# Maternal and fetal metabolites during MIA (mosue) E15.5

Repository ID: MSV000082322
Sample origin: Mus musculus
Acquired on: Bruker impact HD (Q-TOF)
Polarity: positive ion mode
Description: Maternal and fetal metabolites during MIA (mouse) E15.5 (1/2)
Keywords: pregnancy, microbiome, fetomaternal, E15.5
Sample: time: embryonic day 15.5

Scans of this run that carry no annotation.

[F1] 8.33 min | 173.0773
mz 86.071 abund 9
mz 86.096 abund 11
mz 90.949 abund 4
mz 115.033 abund 8
mz 116.992 abund 7
mz 125.961 abund 4
mz 132.961 abund 15
mz 137.002 abund 7
mz 137.966 abund 5
mz 146.969 abund 8
mz 149.939 abund 20
mz 150.012 abund 8
mz 154.939 abund 3
mz 155.078 abund 6
mz 155.975 abund 7
mz 166.031 abund 8
mz 173.077 abund 100

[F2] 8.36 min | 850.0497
mz 119.008 abund 4
mz 119.953 abund 4
mz 147.057 abund 4
mz 185.948 abund 4
mz 227.928 abund 5
mz 245.933 abund 6
mz 328.816 abund 4
mz 411.947 abund 4
mz 427.024 abund 4
mz 451.939 abund 5
mz 553.949 abund 4
mz 563.964 abund 8
mz 675.958 abund 8
mz 696.161 abund 6
mz 730.187 abund 4
mz 792.412 abund 4
mz 801.495 abund 4
mz 807.889 abund 5
mz 807.998 abund 100
mz 808.960 abund 8
mz 809.012 abund 15
mz 850.043 abund 39

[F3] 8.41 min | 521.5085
mz 104.105 abund 44
mz 105.098 abund 7
mz 120.965 abund 7
mz 184.071 abund 13
mz 262.885 abund 7
mz 275.104 abund 9
mz 313.269 abund 13
mz 325.687 abund 9
mz 339.293 abund 17
mz 358.144 abund 8
mz 395.474 abund 7
mz 409.035 abund 9
mz 425.368 abund 9
mz 457.216 abund 7
mz 459.248 abund 62
mz 460.256 abund 40
mz 461.257 abund 7
mz 498.493 abund 14
mz 507.493 abund 16
mz 518.322 abund 100
mz 519.276 abund 7
mz 519.325 abund 55

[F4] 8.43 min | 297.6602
mz 104.107 abund 91
mz 118.916 abund 52
mz 152.152 abund 55
mz 162.947 abund 39
mz 181.946 abund 45
mz 199.939 abund 44
mz 214.934 abund 38
mz 225.988 abund 39
mz 231.904 abund 38
mz 233.923 abund 44
mz 238.998 abund 43
mz 239.241 abund 69
mz 240.108 abund 73
mz 252.956 abund 100
mz 256.014 abund 47
mz 268.150 abund 43
mz 274.017 abund 39
mz 276.139 abund 40
mz 277.156 abund 88
mz 282.994 abund 38
mz 284.034 abund 56
mz 289.172 abund 40

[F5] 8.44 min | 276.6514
mz 81.067 abund 44
mz 86.103 abund 75
mz 104.107 abund 33
mz 111.118 abund 50
mz 118.918 abund 47
mz 154.936 abund 41
mz 156.891 abund 39
mz 165.027 abund 39
mz 173.044 abund 45
mz 184.073 abund 77
mz 193.970 abund 36
mz 194.988 abund 47
mz 233.973 abund 36
mz 234.116 abund 47
mz 235.927 abund 48
mz 235.948 abund 61
mz 237.994 abund 42
mz 256.003 abund 100
mz 257.004 abund 34
mz 259.117 abund 38
mz 269.947 abund 44
mz 272.006 abund 47

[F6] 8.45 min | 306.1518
mz 112.988 abund 52
mz 136.930 abund 40
mz 162.946 abund 55
mz 177.959 abund 61
mz 182.999 abund 42
mz 184.076 abund 72
mz 185.063 abund 34
mz 185.946 abund 33
mz 198.969 abund 45
mz 202.899 abund 31
mz 236.018 abund 57
mz 238.909 abund 37
mz 239.971 abund 37
mz 254.958 abund 48
mz 265.936 abund 36
mz 272.068 abund 52
mz 275.134 abund 55
mz 277.157 abund 100
mz 293.143 abund 40
mz 303.964 abund 39
mz 304.057 abund 39
mz 304.294 abund 66

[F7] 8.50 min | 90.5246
mz 77.998 abund 14
mz 78.981 abund 8
mz 78.998 abund 24
mz 79.016 abund 48
mz 80.006 abund 14
mz 87.003 abund 100
mz 87.040 abund 5
mz 88.005 abund 91
mz 88.021 abund 78
mz 88.999 abund 25

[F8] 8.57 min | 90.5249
mz 77.997 abund 27
mz 78.998 abund 17
mz 79.017 abund 6
mz 87.002 abund 88
mz 87.970 abund 8
mz 88.004 abund 100
mz 88.021 abund 28
mz 89.000 abund 21

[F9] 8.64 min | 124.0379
mz 78.034 abund 3
mz 80.051 abund 3
mz 82.020 abund 1
mz 96.042 abund 1
mz 101.007 abund 2
mz 106.025 abund 1
mz 107.947 abund 1
mz 114.967 abund 1
mz 116.968 abund 1
mz 122.020 abund 1
mz 124.038 abund 100

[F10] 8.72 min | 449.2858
mz 118.090 abund 6
mz 131.084 abund 7
mz 157.103 abund 6
mz 221.872 abund 4
mz 229.079 abund 5
mz 239.896 abund 8
mz 263.035 abund 8
mz 270.003 abund 4
mz 282.001 abund 6
mz 284.914 abund 4
mz 311.925 abund 5
mz 313.273 abund 4
mz 344.795 abund 5
mz 392.904 abund 6
mz 395.969 abund 5
mz 400.323 abund 4
mz 402.178 abund 6
mz 402.848 abund 5
mz 405.182 abund 7
mz 418.799 abund 5
mz 431.956 abund 5
mz 449.284 abund 100

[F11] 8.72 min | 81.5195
mz 75.011 abund 30
mz 76.513 abund 39
mz 79.016 abund 100
mz 79.177 abund 7
mz 79.520 abund 44

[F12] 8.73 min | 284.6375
mz 88.046 abund 35
mz 118.921 abund 57
mz 131.004 abund 33
mz 133.083 abund 28
mz 134.932 abund 29
mz 136.928 abund 100
mz 154.944 abund 43
mz 188.968 abund 25
mz 192.968 abund 49
mz 194.981 abund 29
mz 196.896 abund 30
mz 200.870 abund 27
mz 228.977 abund 65
mz 230.875 abund 25
mz 232.889 abund 29
mz 243.883 abund 32
mz 245.867 abund 37
mz 259.840 abund 36
mz 259.894 abund 50
mz 261.891 abund 42
mz 262.078 abund 37
mz 269.028 abund 34

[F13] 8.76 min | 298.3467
mz 133.990 abund 6
mz 141.001 abund 6
mz 148.119 abund 6
mz 156.886 abund 6
mz 158.188 abund 6
mz 177.018 abund 6
mz 193.044 abund 6
mz 221.874 abund 5
mz 221.899 abund 7
mz 229.897 abund 6
mz 232.864 abund 8
mz 234.937 abund 6
mz 241.139 abund 7
mz 251.885 abund 6
mz 255.912 abund 6
mz 256.962 abund 5
mz 257.912 abund 7
mz 274.031 abund 6
mz 276.906 abund 5
mz 279.250 abund 8
mz 283.166 abund 5
mz 298.347 abund 100

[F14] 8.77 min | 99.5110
mz 79.000 abund 38
mz 87.003 abund 31
mz 88.003 abund 87
mz 89.003 abund 31
mz 93.001 abund 27
mz 96.006 abund 57
mz 97.008 abund 100

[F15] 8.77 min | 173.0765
mz 84.953 abund 7
mz 96.043 abund 6
mz 110.977 abund 8
mz 130.059 abund 8
mz 131.925 abund 13
mz 131.967 abund 8
mz 132.002 abund 4
mz 132.887 abund 10
mz 132.924 abund 7
mz 133.928 abund 5
mz 149.002 abund 10
mz 150.014 abund 10
mz 151.075 abund 6
mz 151.941 abund 7
mz 153.957 abund 6
mz 154.971 abund 6
mz 163.973 abund 15
mz 167.948 abund 11
mz 169.942 abund 10
mz 173.078 abund 100

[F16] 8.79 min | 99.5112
mz 77.999 abund 20
mz 86.996 abund 22
mz 88.003 abund 41
mz 89.952 abund 21
mz 90.002 abund 21
mz 97.011 abund 100
mz 97.997 abund 19

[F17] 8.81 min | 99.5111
mz 77.996 abund 60
mz 87.002 abund 70
mz 88.004 abund 90
mz 90.021 abund 19
mz 92.930 abund 19
mz 96.009 abund 34
mz 97.010 abund 100

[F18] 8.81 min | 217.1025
mz 74.938 abund 7
mz 98.971 abund 4
mz 104.944 abund 6
mz 115.957 abund 4
mz 126.966 abund 5
mz 133.929 abund 22
mz 135.921 abund 15
mz 137.888 abund 4
mz 140.004 abund 7
mz 152.000 abund 5
mz 158.011 abund 5
mz 170.090 abund 6
mz 170.942 abund 6
mz 174.955 abund 10
mz 175.938 abund 5
mz 176.969 abund 12
mz 191.967 abund 5
mz 192.964 abund 5
mz 193.117 abund 6
mz 193.995 abund 7
mz 202.094 abund 4
mz 217.104 abund 100

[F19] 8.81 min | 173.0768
mz 97.986 abund 4
mz 115.058 abund 9
mz 121.046 abund 8
mz 128.949 abund 7
mz 130.930 abund 8
mz 131.036 abund 11
mz 131.934 abund 8
mz 131.950 abund 8
mz 132.105 abund 8
mz 132.886 abund 6
mz 132.956 abund 13
mz 133.932 abund 6
mz 141.097 abund 12
mz 149.954 abund 8
mz 150.956 abund 9
mz 151.943 abund 7
mz 153.952 abund 6
mz 156.985 abund 6
mz 163.973 abund 8
mz 167.966 abund 10
mz 171.118 abund 8
mz 173.078 abund 100

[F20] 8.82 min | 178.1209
mz 119.047 abund 22
mz 135.925 abund 7
mz 135.969 abund 8
mz 140.950 abund 7
mz 150.012 abund 9
mz 153.934 abund 4
mz 166.958 abund 8
mz 166.988 abund 12
mz 171.945 abund 7
mz 178.118 abund 100

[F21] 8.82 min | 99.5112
mz 77.997 abund 17
mz 81.959 abund 14
mz 85.018 abund 21
mz 87.001 abund 62
mz 88.002 abund 100
mz 88.024 abund 31
mz 92.997 abund 20
mz 94.945 abund 16
mz 96.008 abund 9
mz 97.010 abund 58
mz 98.003 abund 65

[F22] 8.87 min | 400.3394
mz 85.026 abund 19
mz 162.942 abund 5
mz 186.979 abund 5
mz 194.903 abund 6
mz 241.074 abund 5
mz 256.860 abund 6
mz 258.897 abund 6
mz 265.941 abund 8
mz 268.120 abund 8
mz 272.120 abund 7
mz 283.274 abund 8
mz 293.241 abund 5
mz 294.147 abund 5
mz 367.106 abund 6
mz 372.239 abund 14
mz 378.258 abund 14
mz 378.744 abund 15
mz 380.259 abund 7
mz 380.747 abund 6
mz 394.181 abund 6
mz 398.365 abund 11
mz 400.344 abund 100

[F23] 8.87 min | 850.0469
mz 87.045 abund 4
mz 124.933 abund 4
mz 177.104 abund 5
mz 184.072 abund 9
mz 204.069 abund 7
mz 290.919 abund 4
mz 293.950 abund 6
mz 319.938 abund 5
mz 325.073 abund 6
mz 431.953 abund 5
mz 543.959 abund 7
mz 624.319 abund 5
mz 675.980 abund 8
mz 702.794 abund 5
mz 733.922 abund 5
mz 780.503 abund 5
mz 807.521 abund 5
mz 807.884 abund 14
mz 807.998 abund 100
mz 808.995 abund 9
mz 809.998 abund 5
mz 850.041 abund 31

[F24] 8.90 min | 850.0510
mz 184.073 abund 8
mz 184.946 abund 4
mz 247.940 abund 7
mz 275.973 abund 5
mz 371.255 abund 4
mz 403.270 abund 4
mz 403.659 abund 5
mz 425.330 abund 6
mz 428.323 abund 4
mz 563.961 abund 8
mz 603.522 abund 4
mz 627.852 abund 4
mz 632.926 abund 4
mz 675.980 abund 6
mz 691.333 abund 5
mz 714.737 abund 4
mz 807.854 abund 4
mz 807.918 abund 5
mz 807.995 abund 100
mz 809.000 abund 17
mz 810.018 abund 6
mz 850.054 abund 44

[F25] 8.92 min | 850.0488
mz 109.065 abund 5
mz 184.073 abund 10
mz 220.041 abund 5
mz 222.019 abund 5
mz 246.916 abund 4
mz 371.168 abund 5
mz 394.786 abund 4
mz 401.778 abund 4
mz 440.842 abund 5
mz 451.943 abund 5
mz 567.427 abund 4
mz 615.848 abund 5
mz 655.976 abund 5
mz 675.973 abund 9
mz 695.970 abund 8
mz 704.980 abund 4
mz 807.999 abund 100
mz 809.006 abund 18
mz 810.003 abund 5
mz 815.701 abund 4
mz 828.495 abund 7
mz 850.049 abund 50

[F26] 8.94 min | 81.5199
mz 74.945 abund 16
mz 79.018 abund 100
mz 80.016 abund 18

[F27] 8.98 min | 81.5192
mz 76.514 abund 29
mz 77.499 abund 11
mz 79.017 abund 100
mz 79.957 abund 4

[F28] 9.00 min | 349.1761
mz 80.943 abund 4
mz 89.057 abund 4
mz 124.999 abund 5
mz 184.075 abund 11
mz 184.932 abund 5
mz 195.118 abund 4
mz 202.886 abund 5
mz 235.010 abund 3
mz 242.989 abund 3
mz 244.899 abund 5
mz 254.100 abund 4
mz 256.125 abund 4
mz 263.052 abund 5
mz 297.748 abund 9
mz 305.118 abund 7
mz 305.956 abund 4
mz 325.074 abund 5
mz 325.161 abund 5
mz 332.200 abund 3
mz 339.867 abund 4
mz 345.853 abund 3
mz 349.174 abund 100

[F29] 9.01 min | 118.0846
mz 76.931 abund 6
mz 118.086 abund 100

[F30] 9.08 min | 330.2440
mz 91.054 abund 45
mz 95.082 abund 47
mz 98.992 abund 94
mz 134.998 abund 49
mz 158.966 abund 45
mz 189.157 abund 51
mz 195.872 abund 45
mz 206.979 abund 100
mz 212.969 abund 47
mz 226.074 abund 45
mz 226.259 abund 53
mz 227.245 abund 59
mz 236.872 abund 63
mz 238.248 abund 57
mz 240.106 abund 73
mz 240.266 abund 88
mz 241.197 abund 53
mz 245.980 abund 61
mz 284.238 abund 73
mz 286.866 abund 47
mz 290.033 abund 61
mz 290.940 abund 59

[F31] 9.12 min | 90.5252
mz 77.998 abund 55
mz 79.000 abund 31
mz 79.016 abund 57
mz 83.996 abund 8
mz 87.004 abund 100
mz 88.005 abund 58
mz 88.020 abund 32
mz 89.008 abund 25

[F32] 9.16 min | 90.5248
mz 78.000 abund 69
mz 78.997 abund 23
mz 79.017 abund 38
mz 87.004 abund 100
mz 88.004 abund 88
mz 89.012 abund 16

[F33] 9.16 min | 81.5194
mz 76.513 abund 17
mz 77.016 abund 23
mz 79.017 abund 100

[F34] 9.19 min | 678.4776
mz 89.057 abund 18
mz 90.052 abund 8
mz 121.066 abund 10
mz 147.080 abund 7
mz 184.069 abund 26
mz 255.159 abund 7
mz 275.233 abund 8
mz 317.240 abund 8
mz 323.939 abund 8
mz 341.295 abund 8
mz 346.890 abund 8
mz 374.727 abund 7
mz 486.215 abund 8
mz 509.225 abund 8
mz 539.364 abund 10
mz 549.268 abund 7
mz 563.647 abund 9
mz 616.137 abund 8
mz 661.451 abund 13
mz 665.467 abund 8
mz 666.348 abund 8
mz 678.483 abund 100

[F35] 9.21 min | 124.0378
mz 83.059 abund 4
mz 96.041 abund 1
mz 99.949 abund 2
mz 106.071 abund 1
mz 113.964 abund 1
mz 116.971 abund 1
mz 124.037 abund 100

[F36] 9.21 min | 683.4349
mz 102.069 abund 4
mz 104.106 abund 13
mz 163.016 abund 3
mz 195.010 abund 5
mz 307.015 abund 4
mz 384.422 abund 4
mz 414.488 abund 4
mz 463.341 abund 11
mz 464.349 abund 4
mz 485.486 abund 4
mz 540.360 abund 4
mz 546.354 abund 7
mz 603.190 abund 5
mz 613.154 abund 3
mz 621.277 abund 4
mz 622.641 abund 4
mz 650.512 abund 5
mz 679.003 abund 4
mz 680.244 abund 6
mz 680.471 abund 4
mz 681.393 abund 5
mz 683.433 abund 100

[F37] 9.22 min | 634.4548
mz 125.000 abund 12
mz 133.086 abund 21
mz 134.086 abund 8
mz 177.112 abund 9
mz 184.072 abund 41
mz 291.236 abund 24
mz 298.004 abund 8
mz 341.205 abund 8
mz 352.165 abund 10
mz 353.236 abund 8
mz 380.995 abund 8
mz 437.528 abund 10
mz 495.400 abund 9
mz 506.369 abund 9
mz 546.380 abund 14
mz 587.593 abund 8
mz 588.288 abund 9
mz 617.414 abund 17
mz 632.323 abund 13
mz 632.658 abund 9
mz 632.863 abund 8
mz 634.449 abund 100

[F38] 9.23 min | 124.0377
mz 80.048 abund 3
mz 90.947 abund 1
mz 112.006 abund 1
mz 113.960 abund 3
mz 124.038 abund 100

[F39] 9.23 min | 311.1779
mz 95.088 abund 71
mz 97.099 abund 35
mz 98.101 abund 57
mz 124.998 abund 37
mz 147.121 abund 36
mz 184.067 abund 55
mz 185.075 abund 35
mz 210.971 abund 46
mz 214.937 abund 39
mz 231.953 abund 39
mz 240.019 abund 43
mz 256.004 abund 65
mz 267.272 abund 67
mz 269.125 abund 55
mz 270.965 abund 35
mz 282.971 abund 36
mz 283.176 abund 60
mz 290.146 abund 51
mz 291.167 abund 100
mz 292.097 abund 39
mz 307.663 abund 36
mz 309.131 abund 100

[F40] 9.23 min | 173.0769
mz 86.097 abund 9
mz 90.945 abund 7
mz 128.104 abund 8
mz 130.062 abund 9
mz 131.927 abund 19
mz 131.951 abund 6
mz 132.956 abund 7
mz 133.930 abund 24
mz 147.081 abund 8
mz 149.914 abund 8
mz 149.939 abund 12
mz 149.962 abund 10
mz 153.973 abund 5
mz 154.973 abund 14
mz 173.077 abund 100

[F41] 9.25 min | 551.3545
mz 104.105 abund 3
mz 113.966 abund 3
mz 139.108 abund 3
mz 161.094 abund 3
mz 184.072 abund 19
mz 215.091 abund 4
mz 223.937 abund 3
mz 229.915 abund 3
mz 238.012 abund 3
mz 261.126 abund 3
mz 271.098 abund 3
mz 376.680 abund 4
mz 377.017 abund 3
mz 384.880 abund 3
mz 386.777 abund 3
mz 465.241 abund 4
mz 488.291 abund 4
mz 527.000 abund 4
mz 529.016 abund 3
mz 548.337 abund 6
mz 549.359 abund 3
mz 551.355 abund 100

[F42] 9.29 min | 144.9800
mz 85.041 abund 13
mz 95.951 abund 6
mz 98.973 abund 5
mz 100.115 abund 12
mz 117.981 abund 9
mz 121.965 abund 100
mz 131.964 abund 39
mz 135.984 abund 7
mz 144.979 abund 24

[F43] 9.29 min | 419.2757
mz 145.083 abund 7
mz 150.060 abund 6
mz 165.980 abund 7
mz 184.068 abund 7
mz 248.868 abund 7
mz 255.780 abund 9
mz 280.864 abund 6
mz 285.174 abund 7
mz 310.114 abund 7
mz 326.716 abund 7
mz 335.145 abund 11
mz 337.192 abund 11
mz 353.809 abund 6
mz 362.270 abund 8
mz 371.265 abund 18
mz 371.777 abund 6
mz 378.742 abund 16
mz 391.751 abund 9
mz 396.749 abund 7
mz 417.295 abund 13
mz 417.385 abund 7
mz 419.272 abund 100

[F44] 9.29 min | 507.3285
mz 113.032 abund 8
mz 178.999 abund 7
mz 200.995 abund 7
mz 231.171 abund 7
mz 306.683 abund 6
mz 315.074 abund 7
mz 327.187 abund 7
mz 341.763 abund 8
mz 367.290 abund 9
mz 367.323 abund 32
mz 368.330 abund 8
mz 391.766 abund 6
mz 397.056 abund 7
mz 407.147 abund 6
mz 415.826 abund 7
mz 439.138 abund 6
mz 447.274 abund 7
mz 453.158 abund 8
mz 461.700 abund 7
mz 464.709 abund 8
mz 505.197 abund 7
mz 507.324 abund 100

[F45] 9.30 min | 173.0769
mz 125.954 abund 5
mz 127.989 abund 9
mz 129.070 abund 5
mz 130.059 abund 5
mz 131.930 abund 15
mz 132.959 abund 8
mz 148.024 abund 6
mz 148.975 abund 5
mz 149.945 abund 6
mz 153.965 abund 6
mz 173.076 abund 100

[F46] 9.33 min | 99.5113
mz 87.003 abund 90
mz 88.003 abund 23
mz 88.952 abund 21
mz 92.945 abund 23
mz 97.010 abund 100
mz 97.996 abund 18

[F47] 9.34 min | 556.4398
mz 83.088 abund 8
mz 89.056 abund 27
mz 121.960 abund 9
mz 133.084 abund 30
mz 196.117 abund 8
mz 228.817 abund 10
mz 345.195 abund 9
mz 355.032 abund 8
mz 357.190 abund 10
mz 371.228 abund 35
mz 372.247 abund 8
mz 380.886 abund 8
mz 392.255 abund 18
mz 426.271 abund 11
mz 467.754 abund 9
mz 471.720 abund 9
mz 492.566 abund 8
mz 509.776 abund 9
mz 540.339 abund 19
mz 553.352 abund 11
mz 554.462 abund 17
mz 556.447 abund 100

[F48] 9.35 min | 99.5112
mz 74.934 abund 7
mz 87.004 abund 100
mz 88.003 abund 70
mz 93.001 abund 8
mz 96.006 abund 37
mz 97.009 abund 66

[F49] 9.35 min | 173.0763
mz 86.094 abund 7
mz 99.055 abund 5
mz 126.962 abund 6
mz 131.925 abund 10
mz 146.065 abund 10
mz 149.939 abund 11
mz 151.934 abund 6
mz 153.954 abund 5
mz 154.964 abund 8
mz 157.163 abund 4
mz 173.078 abund 100

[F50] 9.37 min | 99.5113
mz 79.000 abund 21
mz 87.001 abund 32
mz 88.003 abund 100
mz 89.002 abund 18
mz 92.948 abund 27
mz 93.001 abund 24
mz 95.913 abund 16
mz 96.009 abund 51
mz 97.008 abund 90

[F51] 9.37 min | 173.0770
mz 87.041 abund 6
mz 101.114 abund 7
mz 113.958 abund 5
mz 116.974 abund 8
mz 131.065 abund 6
mz 131.929 abund 11
mz 132.002 abund 11
mz 136.921 abund 11
mz 140.900 abund 5
mz 149.936 abund 6
mz 150.012 abund 9
mz 151.936 abund 12
mz 153.953 abund 16
mz 154.969 abund 5
mz 167.950 abund 4
mz 173.076 abund 100

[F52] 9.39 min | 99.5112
mz 74.936 abund 6
mz 77.999 abund 18
mz 79.000 abund 31
mz 82.995 abund 14
mz 87.003 abund 100
mz 88.003 abund 67
mz 88.092 abund 6
mz 91.097 abund 5
mz 92.948 abund 13
mz 93.000 abund 17
mz 96.008 abund 43
mz 97.009 abund 71
mz 98.009 abund 9

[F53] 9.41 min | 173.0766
mz 100.958 abund 11
mz 101.073 abund 8
mz 130.930 abund 6
mz 131.934 abund 13
mz 132.891 abund 8
mz 137.964 abund 8
mz 146.993 abund 11
mz 148.039 abund 13
mz 149.936 abund 11
mz 149.961 abund 10
mz 162.975 abund 12
mz 173.078 abund 100

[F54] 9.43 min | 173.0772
mz 90.902 abund 7
mz 130.062 abund 12
mz 133.930 abund 19
mz 138.965 abund 6
mz 142.950 abund 10
mz 144.978 abund 10
mz 149.940 abund 10
mz 168.949 abund 8
mz 173.078 abund 100

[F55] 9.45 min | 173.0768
mz 128.104 abund 6
mz 131.924 abund 12
mz 133.929 abund 13
mz 149.957 abund 9
mz 168.964 abund 10
mz 173.076 abund 100

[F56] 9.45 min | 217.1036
mz 131.045 abund 8
mz 133.927 abund 49
mz 133.964 abund 6
mz 135.923 abund 14
mz 136.927 abund 6
mz 151.902 abund 7
mz 153.935 abund 12
mz 157.096 abund 7
mz 158.998 abund 6
mz 167.026 abund 5
mz 174.953 abund 9
mz 174.998 abund 6
mz 176.956 abund 23
mz 199.957 abund 7
mz 210.897 abund 4
mz 212.992 abund 7
mz 217.100 abund 100

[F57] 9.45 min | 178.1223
mz 74.929 abund 7
mz 116.982 abund 13
mz 117.068 abund 7
mz 119.026 abund 7
mz 119.049 abund 13
mz 130.957 abund 6
mz 134.013 abund 6
mz 135.923 abund 19
mz 137.920 abund 5
mz 150.965 abund 7
mz 153.959 abund 8
mz 155.971 abund 9
mz 156.116 abund 6
mz 159.009 abund 6
mz 163.982 abund 9
mz 178.119 abund 100

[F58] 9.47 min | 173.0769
mz 108.958 abund 6
mz 113.066 abund 8
mz 116.925 abund 9
mz 125.964 abund 7
mz 130.927 abund 8
mz 131.937 abund 11
mz 132.003 abund 9
mz 132.956 abund 16
mz 149.943 abund 14
mz 155.961 abund 4
mz 160.952 abund 5
mz 173.076 abund 100

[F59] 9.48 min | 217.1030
mz 117.958 abund 8
mz 133.911 abund 9
mz 133.926 abund 12
mz 133.975 abund 8
mz 134.009 abund 8
mz 135.908 abund 5
mz 135.926 abund 7
mz 142.950 abund 5
mz 151.937 abund 15
mz 152.005 abund 6
mz 153.938 abund 4
mz 164.096 abund 8
mz 173.096 abund 6
mz 174.957 abund 22
mz 176.948 abund 4
mz 181.158 abund 7
mz 188.133 abund 4
mz 191.107 abund 8
mz 198.985 abund 4
mz 210.978 abund 5
mz 217.103 abund 100

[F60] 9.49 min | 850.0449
mz 185.081 abund 5
mz 357.958 abund 5
mz 440.009 abund 4
mz 512.947 abund 4
mz 523.025 abund 4
mz 563.966 abund 5
mz 572.235 abund 4
mz 583.964 abund 5
mz 592.546 abund 6
mz 602.831 abund 4
mz 638.335 abund 4
mz 675.973 abund 14
mz 783.220 abund 5
mz 788.032 abund 4
mz 807.917 abund 9
mz 808.000 abund 100
mz 809.000 abund 17
mz 809.990 abund 4
mz 846.046 abund 4
mz 847.098 abund 4
mz 848.476 abund 4
mz 850.035 abund 21

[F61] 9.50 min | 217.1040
mz 80.948 abund 6
mz 83.083 abund 4
mz 133.930 abund 33
mz 134.881 abund 6
mz 135.923 abund 14
mz 140.996 abund 7
mz 151.934 abund 6
mz 153.937 abund 4
mz 159.070 abund 5
mz 175.981 abund 5
mz 176.016 abund 10
mz 176.072 abund 7
mz 191.112 abund 8
mz 192.974 abund 7
mz 193.941 abund 4
mz 198.189 abund 5
mz 217.103 abund 100

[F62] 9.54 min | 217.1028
mz 133.930 abund 12
mz 133.969 abund 7
mz 135.926 abund 9
mz 136.060 abund 5
mz 137.920 abund 5
mz 141.983 abund 4
mz 151.937 abund 5
mz 153.927 abund 5
mz 174.959 abund 5
mz 176.950 abund 6
mz 194.955 abund 8
mz 195.963 abund 4
mz 217.103 abund 100

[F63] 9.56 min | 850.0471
mz 184.075 abund 12
mz 229.158 abund 6
mz 276.990 abund 6
mz 412.290 abund 6
mz 425.714 abund 6
mz 431.942 abund 13
mz 469.653 abund 6
mz 521.440 abund 6
mz 565.960 abund 6
mz 590.514 abund 8
mz 633.314 abund 8
mz 653.479 abund 6
mz 675.986 abund 13
mz 733.798 abund 6
mz 803.377 abund 7
mz 807.936 abund 8
mz 807.998 abund 100
mz 809.002 abund 17
mz 810.005 abund 6
mz 810.111 abund 7
mz 846.550 abund 6
mz 850.044 abund 43
